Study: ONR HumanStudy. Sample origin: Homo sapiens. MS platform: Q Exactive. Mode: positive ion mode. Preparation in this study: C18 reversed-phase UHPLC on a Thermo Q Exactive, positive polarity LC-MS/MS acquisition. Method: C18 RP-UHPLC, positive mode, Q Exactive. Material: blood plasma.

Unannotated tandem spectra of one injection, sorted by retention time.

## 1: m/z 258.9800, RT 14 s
191.040|100
104.107|61
80.948|52
191.077|50
82.945|18
122.924|17
200.040|12
134.019|12
164.932|9
199.991|9
192.044|7
105.110|6
125.000|5
192.080|4

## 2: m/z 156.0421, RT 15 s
156.042|100
74.097|17
130.063|12
110.071|4
112.052|1
96.968|1
98.919|1
96.922|1
75.100|1
131.067|1

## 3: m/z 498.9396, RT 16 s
112.896|100
403.007|90
80.948|38
114.893|30
135.003|25
96.922|25
404.010|15
191.040|15
82.945|14
462.964|13
207.014|11
381.022|11
460.966|11
98.919|10

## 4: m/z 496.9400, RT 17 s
403.007|100
80.948|25
460.966|21
381.024|16
82.945|14
404.011|9
112.896|9
207.014|7
135.003|6
462.963|5
199.991|5
203.053|5
96.922|5
198.862|5

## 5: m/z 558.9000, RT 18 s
403.007|100
112.896|40
135.003|37
390.985|31
96.922|29
80.948|29
381.019|28
404.011|23
337.061|23
462.965|20
114.894|16
412.975|15
150.979|12
82.946|10

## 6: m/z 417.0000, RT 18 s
381.025|100
199.991|26
382.028|11
255.032|9
359.043|8
323.020|7
337.035|6
269.048|4
62.982|3
353.031|3

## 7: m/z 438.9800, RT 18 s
403.007|100
154.969|21
381.025|14
404.010|11
258.980|7
135.003|6
160.060|5
199.991|4
62.982|4
234.981|4
80.948|4
162.050|3
293.098|3
96.922|3

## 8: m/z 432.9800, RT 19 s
396.999|100
337.061|14
398.002|11
135.003|8
359.043|7
398.999|5
194.022|3
80.948|3
375.018|3
215.964|3
226.045|2
96.922|2
269.047|2
204.024|2

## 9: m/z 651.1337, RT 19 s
315.079|100
359.043|48
316.082|13
269.048|7
360.046|6
287.058|3
182.042|3
199.991|2

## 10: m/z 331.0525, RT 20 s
331.053|100
287.054|12
243.065|9
225.054|9
305.064|5
269.044|4
199.075|3
56.965|3
164.930|3
261.079|2
164.025|2
288.061|2
82.946|2
125.109|2

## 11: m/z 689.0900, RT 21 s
315.079|100
353.035|97
396.998|42
316.082|13
354.039|12
337.060|9
355.036|8
331.051|7
398.007|5
315.044|5
182.045|4
176.068|4
316.142|4
689.098|4

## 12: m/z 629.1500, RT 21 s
337.061|100
315.079|13
338.064|11
204.024|6
279.055|4
203.077|3
247.066|2

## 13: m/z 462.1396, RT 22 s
331.044|100
287.054|44
243.065|22
225.054|21
305.064|20
332.047|14
269.044|14
176.066|7
226.048|6
349.061|6
248.084|6
261.079|6
331.008|5
288.061|5

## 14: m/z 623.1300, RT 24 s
331.044|100
287.054|31
243.065|18
225.054|15
305.065|12
332.047|12
269.049|8
349.061|3
315.083|3
199.077|2
257.076|2

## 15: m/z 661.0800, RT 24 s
315.079|100
316.082|20
369.008|14
317.088|4
182.045|3
371.006|3
276.147|2
656.147|2
471.306|2
516.957|2
112.897|2

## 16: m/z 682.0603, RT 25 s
315.079|100
316.088|16
390.991|13
389.982|3
205.982|3
123.968|3
239.183|2

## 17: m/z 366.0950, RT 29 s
200.145|100
264.988|67
366.095|65
324.000|50
239.009|24
120.081|21
166.086|17
201.149|14
182.137|12
280.011|11
281.992|10
196.977|9
188.072|9
251.984|9

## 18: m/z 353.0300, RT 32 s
353.030|100
309.036|17
221.053|15
96.958|12
251.011|10
267.048|9
311.040|9
265.048|7
134.998|6
215.089|4
123.983|4
186.008|4
136.049|3
197.078|3

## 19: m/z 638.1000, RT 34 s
160.060|100
293.097|67
132.067|29
161.903|5

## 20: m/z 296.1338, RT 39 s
150.077|100
160.060|30
162.065|26
132.066|23
114.066|17
161.066|13
134.072|13
133.071|10
296.137|8
151.082|5
232.931|4
163.070|4
143.012|3
95.086|3

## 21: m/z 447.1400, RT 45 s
261.054|100
279.064|36
188.071|13
447.135|13
217.068|13
262.057|12
235.076|7
316.065|7
243.048|7
192.033|7
402.112|6
215.052|5
430.115|5
280.072|5

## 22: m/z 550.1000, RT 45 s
188.071|100
205.097|31
189.074|16
146.060|15
302.019|8
346.009|7
112.101|7
206.101|6
347.016|4
159.094|4
249.064|3
303.029|3
144.082|2

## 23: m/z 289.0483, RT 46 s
261.054|100
279.064|34
217.065|17
262.058|13
235.075|10
192.033|9
215.052|6
56.965|6
280.069|6
174.025|6
261.028|5
243.047|5
84.960|5
85.028|5

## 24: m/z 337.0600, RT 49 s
337.061|100
267.049|43
215.090|40
197.079|28
204.027|20
311.038|19
317.059|9
233.052|8
268.050|8
279.059|7
132.004|7
285.058|6
175.048|6
247.068|6

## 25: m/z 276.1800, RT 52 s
213.923|100
85.028|33
234.955|29
276.180|25
231.936|22
236.943|19
254.914|19
272.924|15
183.913|11
201.925|7
217.110|7
55.935|7
169.934|6
203.942|5

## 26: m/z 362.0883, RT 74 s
269.103|100
251.092|94
339.072|52
57.071|17
149.025|14
209.953|13
270.109|11
239.096|7
252.098|6
227.022|4
219.840|4
128.952|3
57.958|3
94.035|3

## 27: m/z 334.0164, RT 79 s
287.984|100
224.023|83
305.995|42
242.033|21
206.012|20
178.017|18
180.033|16
198.044|16
288.987|13
196.031|13
225.030|9
269.978|9
208.031|7
56.965|6

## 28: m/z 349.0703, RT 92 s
259.075|100
277.085|66
203.082|46
206.049|30
134.013|22
116.002|21
260.083|18
97.992|15
260.061|14
218.048|13
224.062|12
236.063|10
204.090|9
278.092|9

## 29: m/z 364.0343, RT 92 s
274.039|100
275.043|20
259.079|13
277.090|6
186.983|5
155.975|4
149.024|4
156.984|4
275.019|3
234.024|3
183.984|3
219.037|3
57.071|3

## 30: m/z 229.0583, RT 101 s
181.097|100
211.126|22
182.101|16
229.062|12
128.953|7
212.132|7
163.942|6
125.072|4
181.953|3
146.963|3
84.960|3
56.965|2
